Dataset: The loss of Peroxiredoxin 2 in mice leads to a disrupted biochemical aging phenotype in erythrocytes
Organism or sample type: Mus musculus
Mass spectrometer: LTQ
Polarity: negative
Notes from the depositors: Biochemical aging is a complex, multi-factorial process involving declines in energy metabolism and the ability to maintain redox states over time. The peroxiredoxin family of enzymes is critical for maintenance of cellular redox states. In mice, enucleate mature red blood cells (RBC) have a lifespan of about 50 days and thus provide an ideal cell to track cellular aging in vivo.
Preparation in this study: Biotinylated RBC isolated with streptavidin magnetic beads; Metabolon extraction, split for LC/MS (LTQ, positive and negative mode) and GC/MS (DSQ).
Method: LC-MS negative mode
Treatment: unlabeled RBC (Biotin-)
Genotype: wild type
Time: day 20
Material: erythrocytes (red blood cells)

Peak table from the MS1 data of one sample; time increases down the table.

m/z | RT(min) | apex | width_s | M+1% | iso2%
297.2 | 2.01 | 1.5e3 | 7 | - | -
350.4 | 2.02 | 1.0e3 | 3 | - | -
328.7 | 2.02 | 1.0e3 | 4 | - | -
132.2 | 2.03 | 4.3e3 | 7 | - | -
286.5 | 2.03 | 9.2e2 | 11 | - | -
465.1 | 2.04 | 1.0e3 | 2 | 36 | -
244.9 | 2.07 | 2.1e3 | 12 | - | -
312.5 | 2.07 | 1.1e3 | 12 | - | -
443.1 | 2.07 | 7.6e3 | 2 | 21 | -
427.1 | 2.07 | 1.8e3 | 2 | - | -
257.2 | 2.07 | 1.1e3 | 3 | - | -
138.1 | 2.09 | 5.0e3 | 3 | - | -
250.9 | 2.10 | 1.6e3 | 12 | - | -
222.0 | 2.11 | 2.3e3 | 5 | - | -
758.2 | 2.11 | 2.1e3 | 2 | 28 | 24
329.1 | 2.11 | 1.5e3 | 3 | - | -
378.8 | 2.11 | 1.0e3 | 2 | - | -
245.0 | 2.13 | 1.3e3 | 2 | - | -
313.9 | 2.13 | 9.6e2 | 2 | - | -
311.2 | 2.13 | 1.2e3 | 8 | - | -
333.6 | 2.14 | 1.6e3 | 2 | - | -
645.6 | 2.14 | 1.2e3 | 4 | - | -
204.4 | 2.14 | 1.1e3 | 4 | - | -
266.5 | 2.14 | 1.0e3 | 4 | - | -
671.4 | 2.14 | 9.7e2 | 2 | - | -
455.3 | 2.14 | 9.2e2 | 4 | - | -
439.3 | 2.15 | 8.3e3 | 4 | 28 | 10
241.2 | 2.15 | 5.0e3 | 2 | 24 | -
292.0 | 2.15 | 5.0e3 | 4 | 20 | -
835.4 | 2.15 | 4.3e3 | 4 | - | -
834.4 | 2.15 | 3.6e3 | 2 | - | -
478.6 | 2.15 | 3.3e3 | 3 | - | -
225.0 | 2.15 | 2.3e3 | 4 | - | -
268.4 | 2.15 | 2.1e3 | 2 | - | -
462.5 | 2.15 | 2.1e3 | 3 | 33 | -
267.4 | 2.15 | 1.9e3 | 3 | - | -
939.6 | 2.15 | 1.3e3 | 2 | - | -
240.1 | 2.15 | 1.2e3 | 2 | - | -
456.1 | 2.15 | 1.2e3 | 3 | - | -
224.1 | 2.15 | 1.1e3 | 4 | - | -
415.3 | 2.16 | 6.2e3 | 3 | - | -
269.3 | 2.16 | 4.6e3 | 5 | - | -
206.3 | 2.16 | 6.0e3 | 2 | - | -
339.2 | 2.16 | 3.6e3 | 2 | 17 | 14
226.0 | 2.16 | 1.6e3 | 4 | - | -
291.0 | 2.16 | 1.3e3 | 7 | - | -
438.3 | 2.17 | 1.5e3 | 3 | - | -
279.3 | 2.17 | 1.5e3 | 10 | - | -
427.2 | 2.17 | 1.3e3 | 3 | - | -
203.1 | 2.18 | 2.2e3 | 4 | - | -
252.7 | 2.18 | 1.0e3 | 11 | - | -
670.3 | 2.18 | 1.0e3 | 4 | - | -
329.6 | 2.19 | 1.1e3 | 13 | - | -
228.3 | 2.20 | 1.4e3 | 4 | - | -
244.9 | 2.21 | 1.9e3 | 2 | - | -
417.3 | 2.22 | 2.6e3 | 2 | - | -
418.3 | 2.22 | 1.6e3 | 2 | - | -
232.1 | 2.23 | 1.3e3 | 6 | - | -
381.2 | 2.23 | 9.7e2 | 2 | - | -
192.1 | 2.24 | 3.1e3 | 3 | - | -
272.8 | 2.24 | 1.0e3 | 5 | - | -
784.1 | 2.25 | 2.9e3 | 2 | 38 | -
191.2 | 2.25 | 2.8e3 | 2 | - | -
282.3 | 2.26 | 9.4e2 | 2 | - | -
194.2 | 2.27 | 2.0e3 | 6 | - | -
206.1 | 2.27 | 1.0e3 | 7 | - | -
244.8 | 2.28 | 2.3e3 | 9 | - | -
529.3 | 2.28 | 1.2e3 | 2 | - | -
313.8 | 2.28 | 9.9e2 | 2 | - | -
312.2 | 2.29 | 1.2e3 | 12 | - | -
266.9 | 2.29 | 1.1e3 | 3 | - | -
144.3 | 2.29 | 3.4e3 | 15 | - | -
312.9 | 2.29 | 1.1e3 | 2 | - | -
250.9 | 2.31 | 1.7e3 | 9 | - | -
417.3 | 2.31 | 1.5e3 | 3 | - | -
286.7 | 2.31 | 9.4e2 | 10 | - | -
558.0 | 2.32 | 1.6e3 | 3 | 24 | -
246.0 | 2.32 | 1.6e3 | 16 | - | -
120.4 | 2.33 | 3.7e3 | 12 | - | -
391.1 | 2.34 | 3.2e3 | 2 | 15 | 11
228.3 | 2.34 | 2.9e3 | 2 | - | -
242.6 | 2.34 | 1.4e3 | 4 | - | -
250.2 | 2.34 | 1.2e3 | 7 | - | -
267.2 | 2.35 | 1.1e3 | 6 | - | -
156.2 | 2.35 | 1.1e3 | 4 | - | -
329.1 | 2.35 | 1.0e3 | 5 | - | -
383.2 | 2.36 | 5.2e3 | 2 | 14 | -
176.2 | 2.36 | 1.3e3 | 44 | - | -
244.1 | 2.39 | 1.2e3 | 6 | - | -
266.4 | 2.39 | 1.1e3 | 6 | - | -
295.2 | 2.41 | 1.4e3 | 3 | - | -
226.1 | 2.41 | 1.0e3 | 9 | - | -
328.4 | 2.42 | 1.3e3 | 6 | - | -
250.2 | 2.42 | 1.3e3 | 4 | - | -
453.7 | 2.42 | 1.0e3 | 2 | - | -
373.5 | 2.42 | 9.6e2 | 9 | - | -
266.9 | 2.44 | 1.5e3 | 2 | - | -
202.2 | 2.44 | 1.0e3 | 9 | - | -
306.1 | 2.44 | 9.9e2 | 7 | - | -
206.1 | 2.45 | 3.8e3 | 2 | - | -
